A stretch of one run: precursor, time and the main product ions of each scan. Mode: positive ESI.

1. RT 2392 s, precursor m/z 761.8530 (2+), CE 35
1011.5690 <755>
1001.9517 <586>
1001.2249 <1000>
997.5007 <343>
939.1105 <395>
937.4579 <289>
870.2928 <401>
747.9932 <484>
745.8654 <564>
743.0622 <673>
736.9203 <372>
719.4440 <496>
705.6191 <598>
690.8900 <547>

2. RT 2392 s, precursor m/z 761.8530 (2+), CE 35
1376.7445 <435>
1226.4740 <684>
973.1400 <618>
904.7795 <352>
897.8928 <370>
850.1572 <1000>
802.7805 <487>
744.6946 <579>
743.7401 <898>
732.3266 <639>
713.1025 <765>
707.7457 <380>
694.8426 <357>
654.1981 <427>

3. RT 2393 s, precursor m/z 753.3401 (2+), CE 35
1045.5562 <1000>
1044.5831 <865>
1043.6536 <405>
1027.5646 <266>
886.4900 <478>
885.4841 <631>
884.4755 <292>
833.4662 <299>
736.6341 <284>
675.3248 <243>
623.3309 <292>
622.3406 <375>
464.2155 <274>
463.1372 <344>

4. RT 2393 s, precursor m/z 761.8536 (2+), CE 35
1033.1653 <265>
1018.2621 <393>
1001.1641 <644>
939.7158 <701>
910.4518 <284>
900.1245 <450>
752.4760 <268>
749.5197 <642>
741.6906 <1000>
734.9536 <475>
711.8948 <471>
700.9933 <375>
645.3166 <304>
459.0260 <389>

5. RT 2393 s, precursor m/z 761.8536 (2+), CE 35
1065.6692 <426>
1025.7820 <396>
979.8052 <323>
972.9713 <688>
966.3697 <506>
944.9304 <427>
899.2148 <548>
750.6285 <369>
748.3641 <418>
737.9818 <529>
730.1545 <564>
718.1711 <1000>
713.7269 <375>
703.5554 <404>

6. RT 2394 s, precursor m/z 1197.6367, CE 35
1180.5519 <157>
1179.5927 <366>
1080.5599 <234>
1062.5470 <82>
985.4108 <198>
979.4957 <179>
865.5658 <573>
856.5258 <601>
847.5498 <154>
838.3770 <63>
769.4729 <1000>
752.5244 <96>
751.5655 <59>
734.5627 <51>

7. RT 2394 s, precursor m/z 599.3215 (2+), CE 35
979.5669 <121>
866.4549 <216>
865.4890 <368>
770.5036 <117>
769.5139 <358>
752.4522 <253>
591.0189 <337>
590.4158 <1000>
582.0424 <240>
581.3328 <142>
541.1018 <316>
446.2763 <118>
429.2292 <209>
333.2247 <127>

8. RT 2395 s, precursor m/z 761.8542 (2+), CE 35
1062.4006 <825>
1011.1132 <1000>
1002.8708 <673>
1001.6480 <780>
868.1334 <592>
788.8920 <516>
749.8300 <575>
748.0815 <783>
744.1498 <626>
728.6520 <499>
710.0056 <722>
701.8679 <478>
700.6736 <537>
688.4997 <412>

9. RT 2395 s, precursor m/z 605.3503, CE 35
587.3947 <347>
500.2315 <699>
482.2816 <1000>
472.3842 <73>
464.2709 <261>
454.3026 <32>
419.2953 <90>
387.1675 <85>
369.0785 <137>
351.2081 <48>

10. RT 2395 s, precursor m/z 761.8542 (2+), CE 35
1132.3533 <338>
1067.3300 <268>
1001.3291 <278>
972.9919 <277>
909.5718 <526>
891.6641 <259>
870.8091 <275>
750.3218 <1000>
722.6724 <990>
715.3801 <783>
706.6417 <459>
697.5826 <293>
689.7192 <445>
654.1850 <421>

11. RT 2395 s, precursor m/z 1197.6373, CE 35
1180.6345 <154>
1179.5901 <559>
1161.7141 <85>
1080.5061 <249>
1062.5142 <112>
985.5125 <218>
979.4723 <174>
961.5220 <69>
865.5460 <664>
856.4535 <626>
847.6115 <170>
838.4579 <93>
769.4799 <1000>
752.5510 <106>

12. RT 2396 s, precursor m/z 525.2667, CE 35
490.2595 <122>
483.3934 <47>
465.3935 <65>
463.3338 <60>
462.1262 <208>
445.3086 <57>
444.2020 <106>
412.2589 <1000>
401.2900 <44>
394.3007 <73>
377.0845 <301>
350.1154 <42>
349.1531 <112>
306.2403 <40>

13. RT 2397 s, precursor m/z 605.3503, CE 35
587.4177 <303>
569.3585 <30>
500.1953 <760>
482.1913 <1000>
472.4067 <74>
464.2269 <262>
454.1656 <32>
419.3352 <72>
387.2456 <78>
369.2133 <151>
351.1420 <33>

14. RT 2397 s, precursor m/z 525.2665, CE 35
490.3875 <93>
483.3830 <43>
466.3520 <50>
465.3649 <46>
463.2286 <60>
462.1517 <210>
444.2841 <88>
412.3345 <1000>
401.2520 <65>
394.3409 <53>
377.1199 <333>
350.0844 <54>
349.1763 <98>
334.2811 <41>

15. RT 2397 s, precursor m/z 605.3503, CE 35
588.3867 <97>
587.3367 <326>
501.2873 <151>
500.2050 <923>
483.2816 <207>
482.1636 <1000>
472.2915 <44>
465.2593 <49>
464.2234 <212>
454.2673 <38>
419.3381 <89>
387.2440 <81>
369.1088 <143>
351.1674 <36>

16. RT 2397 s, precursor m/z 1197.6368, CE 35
1180.6473 <159>
1179.5833 <406>
1161.8616 <56>
1080.7258 <210>
1063.6891 <54>
1062.5413 <112>
985.4559 <150>
979.5839 <189>
865.5145 <577>
856.4812 <679>
847.5680 <164>
838.5701 <60>
769.4824 <1000>
752.5637 <131>

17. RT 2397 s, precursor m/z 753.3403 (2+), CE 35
1046.5250 <1000>
1045.5149 <710>
1044.4564 <526>
1028.5524 <246>
887.5328 <452>
886.5087 <373>
885.5425 <414>
835.5513 <226>
834.4294 <418>
624.3326 <253>
623.3984 <297>
622.2343 <274>
464.1884 <396>
463.1928 <308>

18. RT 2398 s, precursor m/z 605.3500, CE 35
587.4062 <312>
569.2518 <33>
500.2064 <779>
482.2010 <1000>
472.2996 <73>
464.1465 <277>
454.3671 <36>
419.3028 <79>
387.1849 <84>
369.1569 <190>
351.0549 <48>

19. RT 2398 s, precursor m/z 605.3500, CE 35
588.3326 <106>
587.3377 <341>
501.2480 <213>
500.2072 <851>
483.3207 <245>
482.2353 <1000>
472.3417 <67>
465.2610 <65>
464.2198 <178>
454.2266 <38>
419.2992 <87>
387.1993 <61>
369.1177 <139>
351.1658 <37>

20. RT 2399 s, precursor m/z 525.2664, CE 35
490.3645 <103>
483.3990 <51>
466.4744 <37>
465.3185 <50>
463.2798 <34>
462.1337 <223>
444.2538 <73>
412.2276 <1000>
401.3431 <35>
394.1652 <72>
377.1032 <281>
350.2151 <37>
349.1582 <104>
334.2566 <36>

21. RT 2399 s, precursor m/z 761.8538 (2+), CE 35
1019.9694 <590>
973.8154 <1000>
948.8923 <397>
885.3058 <341>
849.5012 <350>
753.8104 <379>
751.8469 <524>
751.1546 <547>
746.8975 <309>
744.8956 <494>
735.7071 <435>
726.5593 <723>
696.6235 <405>
654.5867 <480>

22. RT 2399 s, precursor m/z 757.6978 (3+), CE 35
1983.2665 <49>
1981.3446 <49>
1975.1515 <264>
1931.0145 <118>
1907.1121 <88>
1015.4556 <77>
1014.6680 <177>
966.7980 <741>
966.1009 <1000>
893.5457 <55>
892.6799 <177>
622.0110 <114>
488.3192 <46>
341.1779 <171>

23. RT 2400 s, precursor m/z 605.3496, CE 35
588.4105 <79>
587.3480 <333>
501.3361 <119>
500.2282 <896>
483.3215 <178>
482.2324 <1000>
472.3588 <68>
465.2229 <44>
464.2305 <191>
454.2690 <30>
419.2919 <73>
387.2747 <72>
369.1397 <143>

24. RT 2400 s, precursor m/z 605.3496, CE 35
589.3353 <112>
588.3514 <399>
502.3135 <177>
501.2461 <932>
500.2529 <169>
484.2769 <196>
483.2522 <1000>
482.3745 <237>
466.2562 <65>
465.2013 <205>
420.2811 <64>
388.2031 <56>
370.1010 <107>
369.1177 <78>

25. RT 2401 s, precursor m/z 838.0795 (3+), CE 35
1993.0709 <36>
1988.8029 <38>
1975.2391 <55>
1964.4996 <235>
1930.7147 <62>
1923.1862 <64>
1136.1877 <38>
1135.4989 <115>
1087.6931 <108>
1086.8533 <1000>
1029.6450 <32>
1013.3398 <115>
742.6270 <78>
341.3103 <68>

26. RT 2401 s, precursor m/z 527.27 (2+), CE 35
906.5754 <42>
826.4250 <110>
825.4868 <400>
778.4528 <46>
598.3232 <79>
518.2895 <36>
455.2938 <62>
413.4019 <1000>
412.4408 <69>
229.0502 <86>

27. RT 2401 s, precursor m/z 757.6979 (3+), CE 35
1991.5580 <31>
1968.1459 <55>
1955.4213 <52>
1950.9540 <36>
1929.7081 <59>
1015.4494 <114>
1014.7066 <124>
966.8260 <1000>
966.0123 <528>
893.4443 <40>
892.7159 <177>
622.4174 <71>
621.8098 <66>
341.2380 <134>

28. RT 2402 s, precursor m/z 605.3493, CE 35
589.3591 <109>
588.3427 <512>
502.2644 <225>
501.2480 <843>
500.3769 <215>
484.2968 <287>
483.2717 <1000>
482.3604 <253>
473.3303 <73>
465.1940 <151>
420.2900 <79>
388.1979 <69>
370.1284 <93>
369.1104 <78>

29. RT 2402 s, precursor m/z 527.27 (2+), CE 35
906.3810 <41>
826.5023 <159>
825.4959 <488>
778.4860 <35>
598.2391 <107>
518.3260 <67>
470.9865 <33>
463.0954 <32>
455.1901 <84>
414.3976 <37>
413.3995 <1000>
412.6940 <69>
229.1246 <108>

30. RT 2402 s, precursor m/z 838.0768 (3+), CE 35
1997.9266 <214>
1992.9479 <248>
1990.5310 <108>
1985.0192 <114>
1976.3440 <204>
1966.4709 <87>
1948.1088 <88>
1135.6553 <79>
1087.7601 <115>
1086.9480 <1000>
1086.3245 <140>
1013.3350 <197>
742.4364 <93>
341.2184 <78>

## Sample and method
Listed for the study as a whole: food metagenome, blank sample
MS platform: LTQ-FT (Thermo Fisher Scientific)
This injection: food: Lactic acid bacteria beverages; organism: food metagenome
Dataset: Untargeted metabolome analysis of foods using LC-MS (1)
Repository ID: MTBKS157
